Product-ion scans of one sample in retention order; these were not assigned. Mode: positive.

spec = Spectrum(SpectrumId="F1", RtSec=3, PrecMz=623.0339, mass=[477.9853, 540.0095, 623.0326], I=[27, 57, 100])

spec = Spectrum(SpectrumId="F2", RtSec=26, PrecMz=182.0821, mass=[77.0434, 91.0580, 92.0625, 94.0450, 95.0536, 107.0512, 117.0630, 119.0508, 136.0775], I=[6, 100, 4, 4, 19, 30, 5, 17, 7])

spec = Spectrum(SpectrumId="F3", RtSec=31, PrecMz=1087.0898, mass=[166.0877, 922.0071, 923.0156], I=[11, 100, 16])

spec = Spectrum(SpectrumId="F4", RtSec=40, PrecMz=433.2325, mass=[86.1005, 129.1048, 132.1027, 140.0741, 183.1487, 185.0923, 188.0701, 203.1035, 229.1516, 231.0976, 231.1682, 244.1666, 325.1832, 396.2179], I=[21, 58, 21, 21, 19, 32, 19, 100, 21, 55, 23, 49, 25, 20])

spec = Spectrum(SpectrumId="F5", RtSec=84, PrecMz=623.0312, mass=[114.0571, 212.1049, 293.1122, 314.9020, 341.9627, 353.9545, 356.9446, 393.9649, 455.9922, 475.9888, 479.0233, 540.0054, 558.0181, 623.0371], I=[19, 18, 17, 20, 18, 34, 19, 22, 19, 20, 18, 97, 33, 100])

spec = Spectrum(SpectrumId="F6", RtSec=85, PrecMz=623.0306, mass=[171.9489, 206.9674, 256.0907, 285.1236, 328.8816, 373.9576, 400.1716, 407.1687, 454.8373, 475.9905, 477.9886, 540.0000, 558.0121, 623.0357], I=[17, 17, 17, 17, 17, 19, 17, 17, 19, 47, 20, 78, 20, 100])

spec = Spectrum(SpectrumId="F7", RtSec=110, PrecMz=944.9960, mass=[115.0423, 189.0714, 254.1376, 480.6695, 610.8829, 620.5834, 650.3716, 685.9125, 725.4380, 735.8231, 849.1546, 873.5698, 882.6532, 945.0027], I=[28, 28, 30, 30, 27, 31, 39, 35, 30, 30, 41, 27, 46, 100])

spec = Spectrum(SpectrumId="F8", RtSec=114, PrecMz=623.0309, mass=[331.9551, 340.0819, 353.9524, 393.9659, 413.9789, 415.9935, 455.9856, 456.1491, 476.0005, 477.9893, 540.0059, 541.0039, 558.0134, 623.0222], I=[20, 15, 23, 33, 15, 22, 15, 14, 20, 30, 100, 15, 38, 74])

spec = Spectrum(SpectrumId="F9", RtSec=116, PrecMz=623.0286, mass=[123.9984, 226.0014, 231.0642, 244.9233, 288.1239, 314.8788, 424.9017, 456.0044, 457.3810, 475.9928, 477.9968, 540.0061, 558.0060, 623.0334], I=[12, 9, 9, 9, 9, 10, 11, 10, 9, 19, 15, 65, 16, 100])

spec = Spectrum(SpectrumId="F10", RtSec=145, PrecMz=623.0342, mass=[169.9897, 289.9552, 331.9391, 337.2087, 372.7476, 373.9567, 414.9478, 414.9890, 477.9880, 540.0017, 542.0032, 557.8818, 558.0032, 623.0289], I=[11, 14, 12, 11, 11, 13, 11, 12, 34, 37, 12, 13, 30, 100])

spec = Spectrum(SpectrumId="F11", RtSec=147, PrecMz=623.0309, mass=[209.0774, 245.9388, 246.9212, 287.0005, 393.9624, 397.9420, 411.9827, 415.9666, 476.0006, 477.9833, 540.0066, 558.0193, 558.1125, 623.0319], I=[16, 16, 19, 18, 28, 15, 16, 25, 27, 35, 100, 20, 15, 78])

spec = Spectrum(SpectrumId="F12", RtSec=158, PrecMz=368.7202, mass=[98.0647, 110.0716, 120.0838, 129.1043, 130.0911, 147.1159, 161.1325, 181.1363, 199.1091, 209.1283, 226.1545, 227.1678, 244.1631, 359.7028], I=[18, 14, 14, 100, 16, 20, 13, 16, 19, 34, 83, 15, 48, 13])

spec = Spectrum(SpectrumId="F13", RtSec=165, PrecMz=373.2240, mass=[93.0499, 102.0555, 110.0740, 129.1045, 201.1240, 226.0860, 226.1534, 240.1333, 258.1463, 260.1989, 262.0812, 269.1255, 305.1796, 342.2287], I=[11, 17, 12, 100, 19, 11, 19, 15, 11, 23, 13, 12, 12, 17])

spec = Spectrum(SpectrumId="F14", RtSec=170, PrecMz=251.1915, mass=[84.0847, 96.0795, 101.0468, 110.0712, 116.0859, 118.9176, 129.1033, 130.1090, 191.0232, 197.1058, 197.2540, 226.1137, 229.0525, 241.1681], I=[100, 5, 6, 6, 6, 7, 55, 11, 6, 7, 6, 5, 5, 5])

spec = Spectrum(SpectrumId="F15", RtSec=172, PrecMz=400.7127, mass=[84.0850, 129.1041, 140.0728, 155.0843, 167.0846, 173.0920, 183.1123, 183.1505, 195.0776, 203.1009, 211.1427, 226.1206, 226.1547, 231.0979], I=[52, 100, 39, 54, 22, 60, 25, 36, 57, 48, 51, 32, 26, 48])

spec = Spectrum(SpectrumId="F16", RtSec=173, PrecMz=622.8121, mass=[136.0773, 182.0811, 203.1023, 204.1033, 230.1100, 231.0935, 233.1069, 464.7234, 465.2200, 507.2621, 521.2643, 521.7631, 613.3017, 620.3389], I=[8, 10, 100, 8, 7, 9, 7, 14, 7, 13, 8, 9, 12, 9])

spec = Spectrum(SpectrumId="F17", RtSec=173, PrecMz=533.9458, mass=[110.0741, 129.1058, 136.0779, 169.0980, 185.0906, 203.1022, 204.1088, 215.1407, 226.1561, 229.1243, 231.0997, 278.1536, 325.1851, 531.3458], I=[26, 52, 27, 17, 19, 93, 23, 17, 17, 17, 100, 16, 43, 16])

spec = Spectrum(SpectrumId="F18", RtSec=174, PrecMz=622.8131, mass=[129.1044, 201.1244, 203.1035, 204.1060, 416.2135, 416.6954, 456.2034, 464.7248, 498.2441, 507.2616, 620.2923, 621.2756, 621.3086, 622.8174], I=[23, 12, 100, 16, 12, 10, 14, 21, 10, 15, 10, 11, 12, 10])

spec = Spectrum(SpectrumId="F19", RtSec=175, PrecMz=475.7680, mass=[86.1018, 129.1058, 201.1223, 215.1411, 229.1183, 229.1536, 245.0774, 312.1538, 355.1942, 356.2128, 404.7267, 405.2265, 426.2328, 474.2358], I=[18, 25, 18, 61, 37, 28, 39, 17, 22, 26, 100, 39, 22, 24])

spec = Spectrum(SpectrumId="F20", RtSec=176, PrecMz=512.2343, mass=[110.0750, 116.0734, 120.0817, 129.1052, 136.0777, 159.0787, 197.1251, 215.1367, 216.1469, 217.0812, 229.1543, 240.1336, 249.0959, 267.1073], I=[100, 57, 18, 20, 31, 21, 19, 40, 19, 23, 20, 18, 21, 34])

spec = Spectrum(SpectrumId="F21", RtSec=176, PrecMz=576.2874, mass=[110.0739, 129.1048, 201.1241, 226.0881, 234.1434, 240.0945, 245.0794, 320.1709, 348.1649, 349.1655, 392.7105, 503.2694, 573.8005, 576.2869], I=[11, 16, 8, 8, 11, 7, 9, 12, 26, 7, 10, 7, 7, 100])

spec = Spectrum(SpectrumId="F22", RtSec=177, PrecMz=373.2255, mass=[83.0527, 84.0854, 86.1013, 110.0784, 116.0746, 120.0837, 129.1053, 143.1188, 158.1181, 173.1283, 201.1234, 215.1383, 229.1557, 240.1337], I=[13, 19, 27, 12, 14, 16, 100, 11, 16, 26, 60, 27, 17, 33])

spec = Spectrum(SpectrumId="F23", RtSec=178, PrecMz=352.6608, mass=[106.0677, 110.0741, 119.0514, 120.0835, 129.1032, 136.0777, 165.0609, 178.0325, 182.0838, 239.1114, 247.1305, 258.0970, 275.1242, 314.1394], I=[48, 55, 20, 100, 41, 63, 22, 21, 24, 21, 35, 27, 67, 67])

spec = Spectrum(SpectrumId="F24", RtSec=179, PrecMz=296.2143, mass=[88.0816, 91.0556, 110.0741, 116.0708, 119.0501, 120.0868, 129.1036, 136.0775, 137.0780, 157.1098, 158.1197, 188.1494, 250.1169, 296.2141], I=[11, 17, 18, 8, 15, 20, 13, 100, 12, 7, 18, 9, 7, 15])

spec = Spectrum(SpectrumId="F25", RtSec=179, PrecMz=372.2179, mass=[120.0841, 129.1054, 130.1067, 132.1025, 136.0795, 143.1170, 155.0811, 158.1171, 159.0957, 173.1302, 229.1523, 240.1367, 268.1387, 358.1765], I=[24, 100, 18, 17, 16, 13, 12, 31, 13, 26, 34, 25, 13, 14])

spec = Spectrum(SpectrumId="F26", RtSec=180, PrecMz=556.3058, mass=[129.1075, 136.0792, 159.0791, 183.1474, 203.1037, 211.1408, 214.1182, 216.1356, 229.1170, 230.1144, 230.1577, 240.1307, 241.0833, 310.1893], I=[21, 23, 23, 16, 15, 18, 37, 24, 22, 100, 21, 17, 16, 19])

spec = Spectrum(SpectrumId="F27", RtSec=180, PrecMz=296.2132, mass=[84.0848, 91.0565, 116.0736, 119.0480, 129.1057, 136.0777, 137.0830, 156.1396, 158.1185, 159.0871, 225.1410, 238.1752, 274.2003, 296.2134], I=[9, 11, 7, 9, 8, 100, 14, 8, 21, 8, 7, 5, 6, 12])

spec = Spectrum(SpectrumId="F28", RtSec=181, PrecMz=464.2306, mass=[86.0993, 102.0583, 110.0741, 129.1030, 136.0772, 174.0913, 184.0723, 201.1222, 202.0813, 215.1389, 263.1441, 297.1543, 315.1671, 454.2418], I=[37, 33, 49, 32, 37, 43, 43, 63, 100, 54, 50, 51, 29, 32])

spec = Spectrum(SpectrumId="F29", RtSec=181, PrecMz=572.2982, mass=[147.0771, 182.0855, 187.1072, 203.1056, 215.1057, 215.1410, 229.1550, 231.0930, 242.1207, 387.2212, 442.2253, 507.2709, 530.2446, 570.3156], I=[17, 23, 41, 24, 19, 18, 100, 20, 22, 19, 32, 18, 17, 19])

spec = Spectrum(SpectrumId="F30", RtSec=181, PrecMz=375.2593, mass=[83.0606, 84.0839, 104.0542, 110.0734, 116.0732, 129.1048, 130.0882, 143.1212, 158.1199, 201.1275, 203.0729, 215.1354, 217.0974, 260.1981], I=[18, 45, 35, 22, 19, 100, 30, 19, 47, 27, 19, 21, 18, 26])

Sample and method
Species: Homo sapiens
Acquired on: maXis
Method: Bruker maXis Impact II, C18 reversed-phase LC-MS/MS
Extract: ethyl acetate and methanol
Clinical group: cystic fibrosis
Material: sputum
Data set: Longitudinal CF Sputum Samples
MassIVE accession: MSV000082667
